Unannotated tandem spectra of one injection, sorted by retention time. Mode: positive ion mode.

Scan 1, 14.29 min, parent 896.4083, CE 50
402.9724|67.8; 445.1113|69.9; 450.2825|76.6; 479.2455|70.2; 513.2325|65.3; 560.0609|69.8; 611.8865|65.3; 677.9957|66.4; 695.6873|100.0; 783.4112|64.5

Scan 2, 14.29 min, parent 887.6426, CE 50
93.1090|40.5; 110.0708|100.0; 129.1021|61.1; 656.4796|46.8

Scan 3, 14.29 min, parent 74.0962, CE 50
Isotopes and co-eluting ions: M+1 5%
46.0650|10.4; 74.0963|100.0

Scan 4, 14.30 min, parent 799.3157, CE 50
467.1774|100.0

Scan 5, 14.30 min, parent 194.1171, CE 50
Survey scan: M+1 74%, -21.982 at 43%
58.0651|25.8; 107.0490|20.8; 135.0439|100.0; 194.1172|48.5

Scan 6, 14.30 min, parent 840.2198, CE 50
418.7162|100.0; 434.0995|98.8

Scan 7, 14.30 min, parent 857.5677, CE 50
505.0521|100.0

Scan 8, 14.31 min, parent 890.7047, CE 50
553.3115|39.2; 621.3448|47.5; 654.3618|88.2; 655.3586|42.6; 767.4457|100.0; 772.9214|36.3; 820.4920|40.5; 842.4509|32.9; 866.5030|50.9; 877.4588|42.6

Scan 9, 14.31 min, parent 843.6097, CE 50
843.5617|98.1; 1169.3380|100.0; 1187.8184|97.5

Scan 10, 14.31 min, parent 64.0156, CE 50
50.9963|84.8; 53.0746|100.0; 57.4657|92.4

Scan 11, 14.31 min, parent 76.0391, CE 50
76.0391|100.0; 76.2777|53.4

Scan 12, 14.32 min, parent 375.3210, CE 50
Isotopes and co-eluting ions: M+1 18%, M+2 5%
67.5861|100.0; 70.7005|75.2; 79.0144|83.2; 96.2849|94.9; 228.4151|90.4

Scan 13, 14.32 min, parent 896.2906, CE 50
636.8406|88.8; 861.5854|90.5; 870.4567|93.2; 890.1476|100.0

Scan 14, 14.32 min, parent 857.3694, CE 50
577.9919|86.7; 608.6277|89.6; 641.1295|100.0; 697.0051|92.0; 783.2482|94.3

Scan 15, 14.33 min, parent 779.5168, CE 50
943.3527|80.1; 1090.6742|98.6; 1367.9843|99.9; 3083.5903|100.0

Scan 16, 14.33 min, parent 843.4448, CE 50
1073.0951|87.4; 1605.8693|100.0

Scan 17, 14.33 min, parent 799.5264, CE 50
769.4155|100.0

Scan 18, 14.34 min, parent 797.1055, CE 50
467.1854|71.1; 528.2533|45.0; 553.3087|60.7; 654.3549|100.0; 656.3710|42.2; 732.5037|44.1; 767.4453|98.2; 768.4454|63.4; 772.9269|44.7; 797.1124|44.5

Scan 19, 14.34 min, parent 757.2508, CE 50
757.3539|85.4; 1631.8884|98.1; 3867.1465|100.0

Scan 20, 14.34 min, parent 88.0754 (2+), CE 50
42.5056|6.9; 43.0179|16.3; 64.5993|8.3; 70.0649|63.8; 77.8174|7.4; 88.0755|100.0; 108.1272|8.4; 124.4385|7.5; 135.7300|7.3; 166.6342|7.6

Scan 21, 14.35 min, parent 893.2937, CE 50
1054.6086|85.1; 1197.6260|100.0; 1465.4790|76.9

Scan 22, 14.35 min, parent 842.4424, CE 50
503.2707|100.0; 790.1808|95.2

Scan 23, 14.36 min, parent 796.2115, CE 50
489.8802|83.4; 609.3334|80.4; 634.4301|100.0; 767.4384|87.7

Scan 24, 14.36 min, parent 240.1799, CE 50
56.5880|88.7; 86.5060|100.0; 93.4997|88.8; 108.6759|98.7; 192.2638|86.6

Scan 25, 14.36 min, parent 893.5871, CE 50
893.1882|99.2; 1132.8234|100.0; 2016.9900|82.5

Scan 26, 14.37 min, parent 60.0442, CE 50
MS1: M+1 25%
42.0337|2.0; 42.3722|1.1; 43.0177|37.2; 60.0443|100.0

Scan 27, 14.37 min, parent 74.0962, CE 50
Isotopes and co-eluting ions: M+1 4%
46.0650|10.4; 74.0963|100.0

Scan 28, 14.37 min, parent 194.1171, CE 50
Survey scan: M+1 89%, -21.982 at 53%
58.0651|23.2; 107.0495|17.1; 116.0128|7.6; 135.0439|100.0; 194.1168|55.9

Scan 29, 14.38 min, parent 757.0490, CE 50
659.8688|100.0

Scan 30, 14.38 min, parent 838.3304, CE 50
110.0711|100.0; 113.0709|63.0; 120.0799|62.4; 290.3110|82.4; 328.1250|57.0; 546.1611|54.9; 593.1797|70.6; 781.5593|67.8

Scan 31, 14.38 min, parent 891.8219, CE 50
585.2155|83.7; 624.4882|86.5; 862.5249|87.6; 869.9349|100.0

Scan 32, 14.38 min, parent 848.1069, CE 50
110.0713|100.0; 120.0807|26.7; 129.1023|36.9; 154.9149|14.3

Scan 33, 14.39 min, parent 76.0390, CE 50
47.0079|45.3; 60.9367|42.7; 76.0392|100.0

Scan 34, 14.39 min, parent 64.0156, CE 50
42.6019|99.7; 50.7519|100.0

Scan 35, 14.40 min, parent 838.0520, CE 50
400.3949|78.5; 512.7426|90.8; 526.4716|84.0; 545.2994|100.0; 619.9935|73.8; 639.8155|90.6; 661.5543|83.2; 678.7112|73.5; 714.8521|90.1; 830.4702|87.4

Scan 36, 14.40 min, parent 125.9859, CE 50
46.8139|23.0; 84.9598|24.8; 87.5556|26.8; 90.1308|22.5; 108.0447|100.0; 109.2283|25.6

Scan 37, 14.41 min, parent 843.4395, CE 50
455.2689|81.9; 523.9171|82.2; 544.8266|100.0; 581.3878|77.6; 588.8270|85.0; 589.3671|80.2; 614.1848|85.3; 691.5261|83.3; 762.9267|81.0; 795.5231|76.2

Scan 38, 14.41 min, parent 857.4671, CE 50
434.0010|100.0

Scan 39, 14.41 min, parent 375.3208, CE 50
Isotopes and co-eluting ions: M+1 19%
57.2173|78.0; 61.4411|77.1; 65.9946|100.0; 66.4734|76.4; 69.7365|82.1; 91.3728|78.6; 268.7045|72.8; 269.3312|68.2

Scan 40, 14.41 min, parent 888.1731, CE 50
110.0714|100.0; 120.0813|44.7; 126.6953|45.0; 136.2457|40.2; 182.4666|42.7; 311.5874|46.0

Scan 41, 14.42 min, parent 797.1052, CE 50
400.1652|39.6; 467.1858|41.7; 654.3583|65.5; 656.3790|35.5; 750.4354|45.7; 761.1012|37.3; 767.4395|100.0

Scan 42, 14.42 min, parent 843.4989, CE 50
767.4474|86.5; 772.4398|97.8; 837.1796|100.0

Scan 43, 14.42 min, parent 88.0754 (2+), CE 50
43.0178|26.0; 43.0545|10.2; 43.1811|8.8; 47.0359|8.7; 56.7698|8.8; 70.0651|58.3; 78.5047|10.1; 88.0757|100.0; 126.0993|10.0; 142.0176|11.4

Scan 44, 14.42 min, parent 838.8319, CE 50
110.0710|100.0; 309.3277|30.1; 474.4184|35.8; 511.0985|32.4; 727.6688|32.6; 727.8293|32.5; 776.0826|35.2

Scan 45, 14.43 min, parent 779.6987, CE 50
519.4319|100.0; 762.9417|80.1

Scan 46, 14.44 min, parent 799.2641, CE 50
407.1400|64.3; 797.0681|100.0

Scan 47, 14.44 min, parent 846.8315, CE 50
93.0444|19.3; 110.0711|100.0; 120.0807|26.1; 129.1022|40.2

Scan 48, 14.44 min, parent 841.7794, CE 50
553.3110|43.3; 554.2962|24.4; 582.2968|25.0; 637.3400|32.6; 654.3615|84.5; 670.3813|24.3; 767.4481|100.0; 768.4450|44.6; 820.4896|37.7; 841.7742|44.2

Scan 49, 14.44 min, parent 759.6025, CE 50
566.8320|100.0

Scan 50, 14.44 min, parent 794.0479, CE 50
84.0808|96.4; 175.0023|75.6; 448.0445|100.0; 523.4269|80.9

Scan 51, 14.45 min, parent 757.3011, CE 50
417.5223|80.4; 440.6670|99.1; 594.3071|80.0; 654.3467|100.0

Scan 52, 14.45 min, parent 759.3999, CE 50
759.2542|50.1; 759.5596|100.0; 870.9792|35.5; 947.4399|31.7; 2116.8875|37.3; 2193.6438|39.0

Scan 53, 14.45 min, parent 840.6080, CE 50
419.3224|52.0; 452.0279|56.7; 553.3261|57.6; 767.4319|100.0

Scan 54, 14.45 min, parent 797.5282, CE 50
405.2181|49.2; 447.9561|42.7; 474.4193|40.5; 482.7758|40.8; 484.2891|62.0; 553.3097|83.1; 654.3619|100.0; 655.3701|43.9; 700.1332|46.3; 767.4401|99.5

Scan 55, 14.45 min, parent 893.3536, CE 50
629.3314|68.4; 767.4510|100.0

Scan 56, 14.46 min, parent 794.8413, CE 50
418.7742|100.0

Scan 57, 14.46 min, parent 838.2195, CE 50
110.0713|100.0; 120.0800|49.8; 189.8993|47.8; 352.1576|47.1

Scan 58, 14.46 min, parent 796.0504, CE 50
84.0806|45.9; 94.0078|33.5; 110.0713|100.0; 120.0807|46.2; 129.1028|36.1; 183.1958|30.3; 364.4449|35.1; 542.5173|26.8; 564.9991|32.0

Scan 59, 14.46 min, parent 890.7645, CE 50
553.3077|33.2; 637.3370|28.2; 654.3572|68.1; 655.3588|28.5; 767.4413|100.0; 768.4396|27.7; 772.4301|26.9; 820.4806|25.3; 866.5074|35.3; 867.4536|25.4

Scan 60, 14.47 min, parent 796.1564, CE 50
650.2661|100.0

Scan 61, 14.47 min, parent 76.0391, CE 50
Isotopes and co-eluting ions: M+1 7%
44.0451|45.9; 58.5454|42.9; 76.0393|100.0

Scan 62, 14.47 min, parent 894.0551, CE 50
573.1613|97.9; 581.9211|94.9; 756.1813|100.0

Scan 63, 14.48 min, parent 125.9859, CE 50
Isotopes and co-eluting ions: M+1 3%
80.0496|34.4; 84.9596|48.6; 108.0445|100.0

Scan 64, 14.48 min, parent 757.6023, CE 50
498.9492|66.1; 654.3575|100.0

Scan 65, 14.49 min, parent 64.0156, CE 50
48.5891|100.0; 59.9032|85.7

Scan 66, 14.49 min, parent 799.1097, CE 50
495.0889|93.8; 497.5457|85.3; 767.4450|100.0

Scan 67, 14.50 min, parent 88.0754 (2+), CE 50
43.0178|16.5; 43.0541|10.4; 50.4548|8.1; 70.0650|41.5; 71.6062|8.0; 88.0755|100.0; 160.4505|7.1

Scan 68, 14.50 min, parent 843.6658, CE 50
654.3568|100.0; 767.4343|76.0; 836.6888|62.6

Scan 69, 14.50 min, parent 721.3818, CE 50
718.9976|100.0

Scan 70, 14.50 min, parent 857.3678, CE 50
415.0446|100.0

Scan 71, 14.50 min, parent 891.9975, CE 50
432.3558|94.6; 591.7214|100.0

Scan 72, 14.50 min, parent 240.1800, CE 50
63.6619|78.3; 72.0031|72.4; 73.3441|60.5; 76.5992|68.8; 80.1995|72.6; 87.5217|84.2; 124.4752|65.1; 170.4018|59.2; 228.4266|100.0; 230.1917|70.8

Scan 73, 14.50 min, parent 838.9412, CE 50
110.0716|100.0; 119.9248|25.9; 120.0813|31.9; 136.0765|32.7; 353.3357|25.6; 815.7955|34.2

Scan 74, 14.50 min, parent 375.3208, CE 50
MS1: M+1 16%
69.5962|87.5; 75.7779|82.8; 88.3212|95.1; 95.9609|97.6; 98.3512|97.0; 104.7948|89.9; 126.4298|89.6; 198.5952|100.0

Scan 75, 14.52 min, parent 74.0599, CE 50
46.0650|100.0; 74.0602|9.8

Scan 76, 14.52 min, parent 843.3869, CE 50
503.1234|71.1; 841.7651|100.0

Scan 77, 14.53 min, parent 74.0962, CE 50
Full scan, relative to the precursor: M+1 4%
46.0650|10.3; 74.0963|100.0

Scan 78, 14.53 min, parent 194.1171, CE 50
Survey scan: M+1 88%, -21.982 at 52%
56.9747|10.5; 58.0652|34.1; 107.0496|26.6; 135.0442|100.0; 194.1179|55.5

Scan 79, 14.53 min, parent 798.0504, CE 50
834.4302|87.5; 1003.6420|88.3; 3216.1748|85.1; 3568.5083|83.0; 5704.6724|100.0

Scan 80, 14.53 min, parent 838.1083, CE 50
98.0021|72.6; 105.0057|68.1; 110.0715|100.0; 206.1028|85.5; 234.8390|77.5; 401.7207|72.4; 587.6150|67.4; 606.5027|75.0

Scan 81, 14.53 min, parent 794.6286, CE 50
110.0710|100.0; 182.1793|66.3; 291.1527|54.1; 397.2901|63.4; 510.9178|56.4

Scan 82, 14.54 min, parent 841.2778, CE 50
425.2197|33.9; 538.2248|47.5; 553.3091|44.8; 654.3586|81.1; 655.3597|39.5; 656.3698|38.8; 693.3868|29.9; 749.4510|29.9; 767.4421|100.0; 820.4795|37.7

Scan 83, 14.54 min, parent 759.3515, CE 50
449.3948|66.7; 546.0020|69.1; 601.1096|66.4; 606.6793|98.9; 655.3421|77.5; 757.3102|100.0

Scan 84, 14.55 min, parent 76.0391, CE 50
42.3428|91.5; 64.5788|100.0

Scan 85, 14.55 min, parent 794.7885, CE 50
121.5458|60.9; 228.4318|100.0; 489.2696|61.5

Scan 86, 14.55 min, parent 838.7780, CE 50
94.0588|49.1; 110.0708|100.0; 120.0808|98.0; 144.1854|49.3; 208.8589|47.8; 230.9653|44.7; 234.2081|45.9; 427.4806|51.1

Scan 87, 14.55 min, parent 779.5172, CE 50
828.6562|80.5; 891.2220|83.5; 1084.3170|95.3; 5252.1196|100.0

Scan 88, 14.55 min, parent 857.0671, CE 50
401.8772|100.0; 543.1371|98.9

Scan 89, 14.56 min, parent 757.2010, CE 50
513.0190|100.0

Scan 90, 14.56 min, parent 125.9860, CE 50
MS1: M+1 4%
52.8945|24.9; 84.9596|53.5; 108.0444|100.0

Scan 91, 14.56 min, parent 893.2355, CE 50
579.2388|67.5; 637.4605|63.7; 654.3588|84.3; 742.0743|73.2; 890.4272|100.0

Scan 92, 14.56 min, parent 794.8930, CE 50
97.4559|79.9; 120.5446|78.6; 228.4158|100.0

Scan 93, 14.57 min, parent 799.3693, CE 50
654.3608|73.2; 655.3625|48.5; 668.9941|50.4; 767.4426|100.0

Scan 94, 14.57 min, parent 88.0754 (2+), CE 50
43.0177|23.4; 70.0651|49.8; 72.8146|7.5; 88.0755|100.0; 94.2354|7.5; 101.2213|7.4

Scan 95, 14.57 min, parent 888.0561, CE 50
653.0183|92.5; 770.7527|100.0

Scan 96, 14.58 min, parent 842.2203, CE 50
839.4433|100.0

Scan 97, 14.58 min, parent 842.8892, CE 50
663.3565|100.0; 732.8094|96.8; 809.6912|99.5

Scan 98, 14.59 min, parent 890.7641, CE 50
553.3058|41.2; 654.3564|92.2; 655.3611|36.6; 749.4409|46.2; 767.4400|100.0; 768.4387|33.8; 813.4167|34.4; 820.4835|34.4; 866.5096|42.0; 867.4909|28.9

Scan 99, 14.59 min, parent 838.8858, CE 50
110.0715|100.0; 120.0808|35.8; 129.1024|49.8; 507.0859|26.1

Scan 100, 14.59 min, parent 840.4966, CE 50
491.7852|98.4; 498.2943|100.0; 508.7485|88.8; 666.3197|91.1

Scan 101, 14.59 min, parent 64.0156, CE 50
41.9253|90.7; 42.3023|91.0; 44.1174|92.3; 48.2074|95.8; 48.3253|98.9; 49.6985|88.8; 50.4036|92.3; 53.3194|100.0; 57.6343|91.2; 61.8338|89.1

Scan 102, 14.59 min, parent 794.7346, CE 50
110.0716|95.7; 311.9676|92.4; 614.4898|92.5; 659.1865|100.0

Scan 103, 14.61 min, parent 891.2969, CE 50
467.1885|44.5; 524.2488|43.6; 553.3132|36.4; 654.3579|100.0; 655.3608|46.6; 767.4437|76.0; 768.4456|38.9; 790.4066|39.0; 866.5117|55.2; 867.5125|36.7

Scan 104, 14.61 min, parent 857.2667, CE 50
1907.4083|84.5; 3532.2756|100.0

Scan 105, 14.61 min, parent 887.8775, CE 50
97.9815|54.9; 110.0717|100.0; 120.0812|59.1; 195.0424|58.5; 332.8850|57.2; 497.1597|60.2; 542.4830|60.2; 618.1442|58.7

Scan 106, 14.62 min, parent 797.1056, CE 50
467.1884|38.2; 532.3018|22.0; 538.2219|23.4; 553.3146|40.0; 637.3320|40.0; 654.3587|65.9; 664.3521|30.2; 767.4416|100.0; 772.9194|35.1

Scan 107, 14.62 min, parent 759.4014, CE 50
767.4293|100.0; 1077.5272|94.1

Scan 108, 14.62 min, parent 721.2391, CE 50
610.7611|81.8; 632.3373|100.0

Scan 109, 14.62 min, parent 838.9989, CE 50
95.9140|37.4; 110.0714|100.0; 120.0809|78.1; 128.9118|37.0; 129.1026|51.1; 136.0766|33.1; 188.8261|30.0; 346.2755|32.2; 447.4037|33.4; 465.2495|34.6

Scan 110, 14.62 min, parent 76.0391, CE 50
40.5969|58.6; 45.0667|57.1; 47.8338|57.6; 60.7769|67.6; 66.7075|58.0; 70.6972|60.2; 76.0394|100.0

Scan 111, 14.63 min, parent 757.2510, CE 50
441.1886|100.0

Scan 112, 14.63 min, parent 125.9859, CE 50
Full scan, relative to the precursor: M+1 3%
42.9880|38.2; 84.9596|62.8; 93.9058|33.7; 108.0444|100.0

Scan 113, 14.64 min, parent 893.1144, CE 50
654.3553|100.0; 767.4385|97.4

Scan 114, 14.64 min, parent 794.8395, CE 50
89.8988|83.1; 102.9846|83.2; 110.0711|100.0; 359.6583|78.5

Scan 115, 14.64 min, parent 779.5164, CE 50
479.0719|100.0; 483.6730|90.5; 565.2116|99.6; 671.3831|83.4

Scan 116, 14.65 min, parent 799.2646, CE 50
637.3413|93.7; 655.3614|100.0

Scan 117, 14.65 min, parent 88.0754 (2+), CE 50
43.0178|18.2; 43.5227|8.5; 70.0649|44.3; 78.3233|7.9; 84.1443|8.7; 88.0755|100.0; 89.7765|8.5; 136.8206|8.8; 175.3118|7.7

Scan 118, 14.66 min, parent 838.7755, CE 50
110.0712|100.0; 129.1025|45.9; 137.9517|33.1; 228.7913|40.7; 619.4359|35.2

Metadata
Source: Homo sapiens (uninfected)
Mass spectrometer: Thermo Orbitrap Exploris 240
Treatment: vehicle (DMSO)
Time: 12 h
Material: red blood cells
Health: uninfected
Run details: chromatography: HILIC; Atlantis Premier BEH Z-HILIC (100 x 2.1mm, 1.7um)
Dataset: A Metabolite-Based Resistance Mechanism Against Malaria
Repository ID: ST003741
